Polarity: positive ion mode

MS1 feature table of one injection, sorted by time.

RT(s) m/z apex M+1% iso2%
986 637.655 3.1e1 - -
986 657.591 2.7e1 - -
986 371.276 1.6e1 - -
986 655.600 1.6e1 - -
986 520.490 2.7e1 - -
986 707.743 1.0e1 - -
987 588.544 4.5e1 - -
987 589.560 3.6e1 - -
987 481.444 1.7e1 - -
987 528.548 1.4e1 - -
987 464.415 1.2e1 - -
987 610.616 5.7e1 - -
987 576.548 4.7e1 - -
987 526.534 4.0e1 - -
987 182.189 3.8e1 - -
987 473.354 2.5e1 - -
987 788.612 1.8e1 - -
987 142.099 1.0e1 - -
988 690.680 4.1e1 - -
988 551.523 3.7e1 - -
988 570.588 2.8e1 - -
988 145.959 1.7e1 - -
988 250.184 1.1e1 - -
988 113.018 9.1e0 - -
988 561.506 3.3e1 - -
988 535.499 2.7e1 - -
988 485.387 1.5e1 - -
988 720.762 1.3e1 - -
989 660.633 5.2e1 - -
989 624.646 4.9e1 - -
989 548.527 3.7e1 - -
989 525.514 3.4e1 - -
989 355.279 2.1e1 - -
989 639.201 2.1e1 - -
989 170.097 1.7e1 - -
989 747.555 1.3e1 - -
989 607.604 5.3e1 - -
989 650.642 5.0e1 - -
989 536.517 4.2e1 - -
989 553.547 3.9e1 - -
989 497.488 2.0e1 - -
989 710.674 2.0e1 - -
989 136.026 1.6e1 - -
989 488.411 1.2e1 - -
989 515.409 1.0e1 - -
990 603.567 3.5e1 - -
990 659.603 2.6e1 - -
990 523.497 2.6e1 - -
990 429.322 2.0e1 - -
990 105.958 1.6e1 - -
990 708.657 1.6e1 - -
990 621.609 4.6e1 - -
990 647.616 4.4e1 - -
990 638.647 4.2e1 - -
990 661.645 3.5e1 - -
990 628.577 3.4e1 - -
990 615.555 3.3e1 - -
990 586.528 3.1e1 - -
990 613.533 2.8e1 - -
990 531.476 1.7e1 - -
991 602.566 5.3e1 - -
991 674.661 4.9e1 - -
991 540.549 4.0e1 - -
991 537.515 4.0e1 - -
991 583.602 2.8e1 - -
991 545.470 2.4e1 - -
991 339.340 1.7e1 - -
991 129.990 1.3e1 - -
991 468.389 1.2e1 - -
991 688.488 1.1e1 - -
991 607.593 5.2e1 - -
991 406.333 4.1e1 - -
991 589.543 3.5e1 - -
991 184.990 2.6e1 - -
991 103.960 2.5e1 - -
991 507.451 2.2e1 - -
991 493.452 1.7e1 - -
992 574.535 3.8e1 - -
992 706.713 2.5e1 - -
992 650.652 5.1e1 - -
992 577.548 4.3e1 - -
992 639.546 2.1e1 - -
992 716.723 2.1e1 - -
992 742.723 2.0e1 - -
992 140.996 1.9e1 - -
992 730.726 1.8e1 - -
992 380.344 1.5e1 - -
993 639.219 3.9e1 - -
993 575.528 3.6e1 - -
993 539.528 3.3e1 - -
993 535.504 3.2e1 - -
993 529.448 2.5e1 - -
993 243.885 2.3e1 - -
993 559.494 2.2e1 - -
993 136.021 1.8e1 - -
993 141.961 1.5e1 - -
993 646.630 5.7e1 - -
993 638.223 4.8e1 - -
993 624.637 4.7e1 - -
993 401.295 3.6e1 - -
993 640.219 3.4e1 - -
993 649.654 2.5e1 - -
993 507.473 2.0e1 - -
993 480.432 1.5e1 - -
993 641.214 1.3e1 - -
993 145.956 1.2e1 - -
994 550.538 5.6e1 - -
994 659.632 3.2e1 - -
994 680.707 3.1e1 - -
994 533.482 2.3e1 - -
994 515.430 1.3e1 - -
994 653.697 1.1e1 - -
994 453.404 8.1e0 - -
994 652.665 5.6e1 - -
994 581.571 4.8e1 - -
994 587.521 3.3e1 - -
994 559.507 2.6e1 - -
994 694.726 2.4e1 - -
994 683.599 2.1e1 - -
994 675.667 2.1e1 - -
994 519.466 1.8e1 - -
994 497.476 1.2e1 - -
994 777.615 9.1e0 - -
995 564.554 5.2e1 - -
995 613.185 3.9e1 - -
995 573.497 3.3e1 - -
995 704.707 3.3e1 - -
995 670.621 3.2e1 - -
995 512.524 3.0e1 - -
995 560.522 2.8e1 - -
995 103.957 2.2e1 - -
995 393.315 1.9e1 - -
995 627.189 1.6e1 - -
995 678.679 4.8e1 - -
995 644.606 4.8e1 56 -
995 626.207 3.4e1 - -
995 509.490 2.5e1 - -
995 597.618 2.4e1 - -
995 653.566 2.1e1 - -
996 632.616 5.6e1 - -
996 576.541 5.2e1 - -
996 609.611 4.6e1 - -
996 633.601 4.5e1 - -
996 569.580 4.0e1 - -
996 614.567 3.8e1 - -
996 551.539 3.6e1 - -
996 647.615 3.5e1 - -
996 663.476 3.0e1 - -
996 641.573 2.8e1 - -
996 520.483 2.5e1 - -
996 496.496 2.4e1 - -
996 494.469 2.2e1 - -
996 627.189 1.6e1 - -
996 593.580 5.2e1 - -
996 602.566 4.9e1 - -
996 536.526 4.3e1 - -
996 510.501 4.2e1 - -
996 591.569 3.9e1 - -
996 663.648 3.1e1 - -
996 708.747 1.6e1 - -
997 624.211 4.7e1 - -
997 686.659 3.9e1 - -
997 440.354 2.0e1 - -
997 655.588 1.9e1 - -
997 656.606 3.6e1 - -
997 385.285 3.0e1 - -
997 625.638 2.9e1 - -
997 529.417 2.7e1 - -
997 487.370 2.5e1 - -
997 558.499 2.2e1 - -
997 719.727 1.6e1 - -
997 424.358 1.5e1 - -
997 463.409 1.0e1 - -
997 331.215 9.1e0 - -
998 588.544 4.4e1 - -
998 686.644 3.6e1 46 -
998 443.330 2.8e1 - -
998 583.498 1.5e1 - -
998 715.199 1.5e1 - -
998 384.351 1.2e1 - -
999 182.193 4.6e1 - -
999 666.679 4.1e1 - -
999 441.360 2.6e1 - -
999 407.331 1.5e1 - -
999 638.657 4.7e1 - -
999 357.266 4.0e1 - -
999 671.612 2.5e1 - -
999 707.730 1.6e1 - -
999 526.432 1.6e1 - -
1000 664.668 4.7e1 - -
1000 338.342 4.5e1 - -
1000 630.605 4.7e1 - -
1000 524.527 3.9e1 - -
1000 572.500 2.8e1 - -
1000 689.685 2.0e1 - -
1001 261.145 3.8e1 - -
1001 532.468 2.5e1 - -
1001 698.649 2.4e1 - -
1001 544.477 2.1e1 - -
1001 691.687 1.7e1 - -
